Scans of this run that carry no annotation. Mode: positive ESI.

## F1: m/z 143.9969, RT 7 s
78.9973 2
84.9598 100
97.0078 10
102.0129 5
102.9482 5
102.9703 13
120.0237 35
120.9812 5
121.9660 10
122.0193 37

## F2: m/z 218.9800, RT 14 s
84.9598 3
116.9883 1
134.9989 3
144.9836 1
153.0096 1
162.9939 3
172.9781 3
182.9619 1
190.9887 20
191.9897 3
200.9730 18
201.9740 3
218.9838 100

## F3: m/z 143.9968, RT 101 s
78.9973 5
84.9598 100
97.0077 13
102.0131 4
102.9703 20
120.0235 45
120.9809 5
121.9661 10
122.0192 41

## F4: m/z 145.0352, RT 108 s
62.9294 4
84.9598 19
97.0075 9
102.9706 5
121.9663 21
122.0192 100

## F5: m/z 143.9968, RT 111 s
84.9598 100
97.0077 15
102.0129 2
102.9702 19
120.0236 48
120.9807 2
121.9664 13
122.0191 45

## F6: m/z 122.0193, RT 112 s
62.9295 7
76.0437 1
78.9975 3
84.9597 19
85.9978 1
95.0492 2
97.0075 22
99.0033 2
116.9662 2
122.0192 100

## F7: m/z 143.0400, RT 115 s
60.9869 3
78.9973 7
84.9598 80
97.0076 20
102.0130 9
102.9703 12
120.0236 100

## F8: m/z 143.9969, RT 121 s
60.9870 2
62.9295 3
78.9972 3
84.9598 100
97.0077 15
102.0129 7
102.9481 2
102.9703 16
120.0236 48
120.9808 3
121.9662 18
122.0193 46

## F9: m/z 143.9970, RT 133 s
62.9296 3
78.9973 6
84.9598 100
97.0078 19
102.0132 5
102.9704 15
103.9557 2
120.0236 62
120.9808 3
121.9661 24
122.0193 56

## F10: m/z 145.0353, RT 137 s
62.9294 7
84.9599 13
97.0076 7
103.9556 5
104.0085 5
118.0652 2
121.9662 30
122.0192 100
128.0493 7

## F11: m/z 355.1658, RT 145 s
74.0668 5
84.0811 11
101.0599 13
102.0302 6
182.9690 6
255.1133 12
324.1469 8
355.1656 100

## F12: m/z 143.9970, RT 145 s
60.9582 3
60.9868 2
62.9295 4
78.9972 7
84.9598 100
97.0075 22
102.0131 7
102.9703 22
103.9556 4
120.0236 72
120.9807 3
121.9661 33
122.0192 73

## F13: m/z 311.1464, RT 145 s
84.0813 8
95.0999 7
240.0147 9
311.1428 100

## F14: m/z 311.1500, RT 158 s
265.1774 16
311.1468 100

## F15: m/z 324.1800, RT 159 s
101.0600 7
181.0973 17
181.2334 4
253.2838 5
324.1788 100

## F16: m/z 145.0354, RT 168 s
62.9295 9
84.9598 11
97.0075 9
103.9558 5
104.0087 2
105.0702 4
117.0700 5
121.9661 43
122.0192 100

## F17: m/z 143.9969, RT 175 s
60.9581 2
60.9868 2
62.9294 8
78.9972 6
79.0181 3
84.9598 100
97.0076 27
102.0130 7
102.9701 15
103.9555 6
117.0697 3
120.0236 76
120.9811 3
121.9661 43
122.0192 81

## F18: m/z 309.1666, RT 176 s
84.0809 8
128.0664 6
193.9192 6
309.1688 100

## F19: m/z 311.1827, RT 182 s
57.9573 5
73.0839 5
110.0683 6
282.8020 7
293.1728 15
311.1790 100

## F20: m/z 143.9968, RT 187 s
60.9582 4
62.9294 6
78.9975 6
79.0182 7
84.9598 100
88.0236 2
97.0077 32
102.0133 10
102.9705 16
103.0544 3
103.9558 8
104.0088 3
120.0236 85
120.9813 4
121.0276 3
121.9662 56
122.0192 87

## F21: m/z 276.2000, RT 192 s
119.1437 15
123.0223 18
176.1436 100
191.1777 19
237.9950 17
245.2249 20
261.7822 20

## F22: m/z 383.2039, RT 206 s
51.9569 3
78.9811 3
84.0809 3
226.0451 13
267.1242 4
363.6869 4
383.2030 100

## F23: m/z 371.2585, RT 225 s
62.0236 6
81.0701 16
107.0860 10
119.0856 7
121.1007 9
121.1616 8
133.1016 9
145.1003 12
157.1013 8
159.1163 12
171.1162 9
173.1314 8
185.1319 9
201.1658 7
245.1524 7
273.1870 8
335.2369 15
353.2479 53
371.2604 100

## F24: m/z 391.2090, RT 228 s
84.9932 5
94.9388 5
104.0708 12
384.9379 5
391.2078 100

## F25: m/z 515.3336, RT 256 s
90.8936 4
176.0634 5
515.3356 100

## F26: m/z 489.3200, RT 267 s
93.0699 11
95.0854 27
107.0855 17
109.1015 9
119.0855 31
121.0644 12
133.1011 27
135.1167 16
145.1017 14
147.1171 12
149.0962 48
157.1004 13
159.1172 39
161.1330 34
171.1165 11
173.1326 29
183.1172 10
185.1328 50
187.1482 16
189.1279 42
199.1479 30
203.1439 17
217.1583 15
233.1554 15
389.2831 12
407.2928 9
435.2838 10
489.3161 100

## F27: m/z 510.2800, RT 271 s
91.0756 7
176.1311 8
185.1346 8
217.7741 8
283.1076 9
293.7358 9
376.9762 9
510.2864 100

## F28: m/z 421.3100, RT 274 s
95.0857 20
105.0701 8
107.0853 8
109.1013 8
119.0855 11
121.0651 7
124.0390 11
135.1167 9
145.1011 8
147.1172 6
157.1014 8
159.1173 12
161.0957 6
173.1328 19
175.1485 7
185.1333 6
187.1483 11
189.1273 11
191.1430 6
197.1318 7
199.1483 8
201.1647 6
203.1445 7
213.1635 10
229.1591 8
365.2773 6
403.3005 6
421.3069 100

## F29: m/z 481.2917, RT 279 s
60.9406 4
75.0265 100
81.0699 4
84.0381 4
92.0530 29
121.1014 5
142.1802 5
159.1162 6
167.0445 5
209.1328 6
227.8429 5
481.2956 21

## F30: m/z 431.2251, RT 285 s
413.3086 1
431.2253 100

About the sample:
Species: Rattus norvegicus
MS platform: Q Exactive
Sample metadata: setting: site MI; method: C18 reverse phase, positive mode, Q Exactive; extract: 50% MeOH; material: cecum
Dataset: CMI - SEED - Cecum Metabolomics
